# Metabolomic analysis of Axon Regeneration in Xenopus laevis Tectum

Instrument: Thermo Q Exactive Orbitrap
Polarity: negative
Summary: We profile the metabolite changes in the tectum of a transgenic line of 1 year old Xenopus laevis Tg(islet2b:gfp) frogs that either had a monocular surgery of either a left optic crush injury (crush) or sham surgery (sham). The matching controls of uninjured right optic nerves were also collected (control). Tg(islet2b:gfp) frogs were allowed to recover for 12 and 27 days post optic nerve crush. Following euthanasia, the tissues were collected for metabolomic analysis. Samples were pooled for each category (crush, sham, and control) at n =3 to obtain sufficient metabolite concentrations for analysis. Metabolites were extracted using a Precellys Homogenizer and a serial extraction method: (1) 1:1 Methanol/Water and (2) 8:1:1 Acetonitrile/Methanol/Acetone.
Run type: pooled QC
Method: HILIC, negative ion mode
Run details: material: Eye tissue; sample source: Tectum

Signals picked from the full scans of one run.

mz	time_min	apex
286.8538	5.16	6.8e4
202.8917	5.16	5.9e4
162.8383	5.21	5.1e5
160.8413	5.21	5.1e5
132.8669	5.21	3.6e5
134.8639	5.21	2.4e5
134.8651	5.21	1.6e5
164.8354	5.21	1.4e5
169.8733	5.21	1.1e5
136.8621	5.21	1.1e5
171.8703	5.21	7.7e4
91.0143	5.21	6.9e4
215.0325	5.23	5.5e5
212.9207	5.23	9.4e4
146.9651	5.26	5.3e4
99.9246	5.28	6.2e5
93.0067	5.28	4.9e5
132.8992	5.28	1.9e5
104.9527	5.28	1.2e5
100.9248	5.28	9.5e4
132.9225	5.30	7.5e5
105.0182	5.30	3.9e5
321.2108	5.30	1.2e5
156.0559	5.30	1.0e5
133.9226	5.30	9.5e4
112.8950	5.30	5.5e4
214.1347	5.31	9.7e5
145.9227	5.31	7.8e5
116.9198	5.31	6.9e5
135.8939	5.31	6.9e5
82.9529	5.31	5.0e5
217.0296	5.31	4.0e5
132.8992	5.31	2.9e5
189.9206	5.31	2.6e5
137.8909	5.31	2.0e5
132.8669	5.31	1.7e5
135.9701	5.31	1.6e5
134.0463	5.31	1.1e5
129.9619	5.31	1.1e5
236.0328	5.31	7.2e4
136.8911	5.33	6.2e5
103.0389	5.33	5.3e4
102.9556	5.35	3.3e5
135.0749	5.35	2.0e5
75.0075	5.37	2.6e5
161.8414	5.37	1.0e5
280.9087	5.37	7.0e4
221.0526	5.38	3.5e5
119.9459	5.38	1.1e5
242.0518	5.38	8.7e4
270.8799	5.38	7.1e4
146.9651	5.38	6.0e4
194.9054	5.40	3.6e5
150.8887	5.40	1.3e5
159.8444	5.40	9.0e4
257.8194	5.40	7.5e4
255.8223	5.40	7.4e4
153.8677	5.40	6.4e4
169.8629	5.40	5.3e4
135.8938	5.42	6.6e5
132.9225	5.42	6.0e5
208.9343	5.42	3.4e5
136.1065	5.42	3.3e5
132.8992	5.42	2.9e5
142.9281	5.42	2.7e5
140.9852	5.42	1.8e5
188.9492	5.42	1.4e5
210.9314	5.42	1.1e5
265.0149	5.42	5.8e4
160.9176	5.42	5.4e4
138.8891	5.42	5.2e4
131.9146	5.44	4.8e5
100.9248	5.44	2.8e5
187.9413	5.44	1.5e5
263.0179	5.44	1.4e5
201.9571	5.44	1.3e5
156.0558	5.44	9.8e4
174.0878	5.44	6.1e4
167.9311	5.44	5.1e4
214.1347	5.45	8.5e5
210.0615	5.45	4.7e5
225.0614	5.45	4.6e5
135.9700	5.45	1.8e5
134.0462	5.45	1.5e5
250.1117	5.45	7.1e4
186.9176	5.45	5.8e4
236.0960	5.45	5.5e4
222.0801	5.45	5.3e4
173.0036	5.45	5.3e4
259.9632	5.45	5.1e4
132.8669	5.47	1.1e6
189.9310	5.47	5.2e5
136.8621	5.47	3.2e5
148.0065	5.47	3.0e5
174.9554	5.47	2.8e5
182.0220	5.47	2.6e5
104.9527	5.47	2.1e5
145.9408	5.47	1.8e5
235.9261	5.47	1.7e5
194.1030	5.47	1.4e5
